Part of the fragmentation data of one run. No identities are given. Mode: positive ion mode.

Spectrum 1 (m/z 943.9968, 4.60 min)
271.127:14 337.088:17 337.118:19 346.055:11 360.985:22 371.000:8 416.040:11 430.676:12 462.891:10 533.074:9 574.732:13 652.174:20 695.109:3 734.989:10 773.029:10 820.740:9 926.736:15 937.056:11 943.988:100

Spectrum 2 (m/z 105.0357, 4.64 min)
105.034:100

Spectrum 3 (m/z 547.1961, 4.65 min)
105.032:8 113.129:5 175.988:5 203.130:11 233.056:15 235.136:10 236.969:4 256.927:3 310.868:8 313.010:6 336.806:6 337.105:100 338.104:22 356.108:9 377.276:8 385.120:7 410.929:5 424.976:4 425.083:7 428.850:8 433.203:5 445.009:9 461.048:6 471.148:5 487.074:5 490.959:6 510.042:4 538.511:4

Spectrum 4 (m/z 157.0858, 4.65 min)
139.125:100 151.984:18

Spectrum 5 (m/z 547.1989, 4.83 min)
183.883:12 202.036:11 233.128:14 235.059:9 249.921:7 314.209:5 333.188:14 337.105:100 338.095:22 338.135:14 339.086:13 339.109:15 342.882:12 342.922:16 365.078:21 519.082:9 527.292:7 544.885:16

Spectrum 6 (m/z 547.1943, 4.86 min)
115.928:9 220.924:13 233.084:28 234.080:14 245.037:6 294.171:14 305.136:15 336.922:18 337.049:22 337.102:100 337.153:11 337.205:12 338.007:13 338.077:11 338.119:9 338.151:5 413.926:12 433.188:15 491.128:14 511.011:11 511.152:7 514.188:12 544.949:9

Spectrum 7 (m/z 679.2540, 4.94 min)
337.035:3 337.104:52 338.040:2 338.102:14 365.006:3 365.034:3 365.135:100 366.140:31 367.139:3

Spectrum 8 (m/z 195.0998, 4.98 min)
194.111:19 195.072:17 195.099:100 195.133:10

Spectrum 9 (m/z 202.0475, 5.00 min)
97.099:9 105.037:11 127.058:5 143.057:10 175.036:11 183.161:5 202.048:100

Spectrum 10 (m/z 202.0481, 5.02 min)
109.083:17 178.990:9 183.155:11 202.048:100

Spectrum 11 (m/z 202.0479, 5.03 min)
140.895:6 156.989:9 168.966:6 195.997:7 202.047:100

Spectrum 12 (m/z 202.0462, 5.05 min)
87.023:12 131.971:13 158.954:9 193.874:7 202.049:100

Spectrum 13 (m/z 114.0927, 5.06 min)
96.081:12 114.093:100

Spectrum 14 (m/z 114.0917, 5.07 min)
90.948:19 114.090:100

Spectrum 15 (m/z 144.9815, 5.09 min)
103.951:21 121.963:50 122.024:19 131.957:17 138.985:15 144.984:100

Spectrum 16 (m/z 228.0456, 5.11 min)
142.995:100 146.970:99 181.058:34 191.150:69 209.177:63 211.062:86 211.085:80

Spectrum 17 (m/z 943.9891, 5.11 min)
233.037:12 233.089:25 286.952:14 305.183:19 307.016:15 312.041:10 325.108:16 337.071:13 337.107:36 337.847:5 365.147:9 369.001:10 369.429:4 391.071:10 408.049:12 410.830:14 435.948:9 483.054:4 484.030:11 518.004:12 526.935:14 617.211:17 625.457:10 661.178:11 662.384:6 672.773:6 769.049:11 827.022:5 910.322:7 943.987:100

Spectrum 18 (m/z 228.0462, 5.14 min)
149.020:34 181.046:21 191.176:29 211.095:100

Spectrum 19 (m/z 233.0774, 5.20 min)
160.993:100 175.145:93 178.986:100 179.985:74 224.038:63

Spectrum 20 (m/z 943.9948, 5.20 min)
243.110:10 243.147:18 265.127:20 337.082:13 338.024:14 365.077:16 365.122:6 370.092:5 415.999:9 422.153:17 459.105:12 471.080:16 473.173:8 511.080:10 517.002:7 576.871:14 649.785:9 686.419:10 808.855:13 832.673:9 943.983:100

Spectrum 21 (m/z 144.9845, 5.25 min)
121.079:15 121.967:100 123.968:5 144.986:66

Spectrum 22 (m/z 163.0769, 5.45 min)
105.033:54 163.073:100

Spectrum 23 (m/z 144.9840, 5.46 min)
121.969:79 121.993:16 122.021:44 131.944:12 133.887:6 144.984:100

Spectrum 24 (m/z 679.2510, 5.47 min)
322.093:2 337.032:2 337.102:50 338.104:21 365.135:100 366.135:28

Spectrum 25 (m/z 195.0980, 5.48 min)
190.986:15 195.096:100

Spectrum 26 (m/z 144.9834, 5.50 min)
121.941:13 121.968:100 144.983:40

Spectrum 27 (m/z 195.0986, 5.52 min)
83.932:100 152.964:73 167.071:92 173.139:94

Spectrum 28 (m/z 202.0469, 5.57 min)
97.010:61 141.919:58 175.042:60 180.016:100 189.024:73

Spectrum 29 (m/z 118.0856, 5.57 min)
118.046:33 118.091:100

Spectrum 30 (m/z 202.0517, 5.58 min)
93.069:10 144.000:13 182.953:9 185.079:6 202.050:100

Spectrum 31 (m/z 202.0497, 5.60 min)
127.085:4 185.025:12 202.050:100

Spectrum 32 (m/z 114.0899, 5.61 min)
113.078:27 113.968:49 114.060:63 114.089:100

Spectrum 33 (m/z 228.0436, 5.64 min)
95.065:30 149.061:17 181.087:17 200.956:15 200.979:15 211.094:15 211.908:5 212.102:18 228.040:100

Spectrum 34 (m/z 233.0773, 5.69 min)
215.131:7 230.002:6 233.075:100

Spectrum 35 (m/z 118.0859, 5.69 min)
118.063:18 118.090:100

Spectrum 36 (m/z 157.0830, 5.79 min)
112.072:27 151.977:25 157.084:100

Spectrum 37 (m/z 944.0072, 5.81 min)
195.098:100 233.063:38 288.058:63 314.787:65 337.119:91 365.128:68 371.183:73 435.046:31 435.170:46 472.048:78 500.866:50 519.432:56 630.031:29 632.179:31 659.411:33 662.865:37 694.230:42 759.157:26 801.270:54 805.832:37 808.961:26

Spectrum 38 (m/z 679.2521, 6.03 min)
337.030:3 337.107:56 338.108:11 365.050:5 365.134:100 366.138:23 367.143:7

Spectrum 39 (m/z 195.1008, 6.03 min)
107.956:75 179.102:100

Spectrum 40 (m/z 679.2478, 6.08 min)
337.016:3 337.102:54 338.109:15 365.135:100 366.137:24 367.150:3

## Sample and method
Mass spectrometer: maXis
Sample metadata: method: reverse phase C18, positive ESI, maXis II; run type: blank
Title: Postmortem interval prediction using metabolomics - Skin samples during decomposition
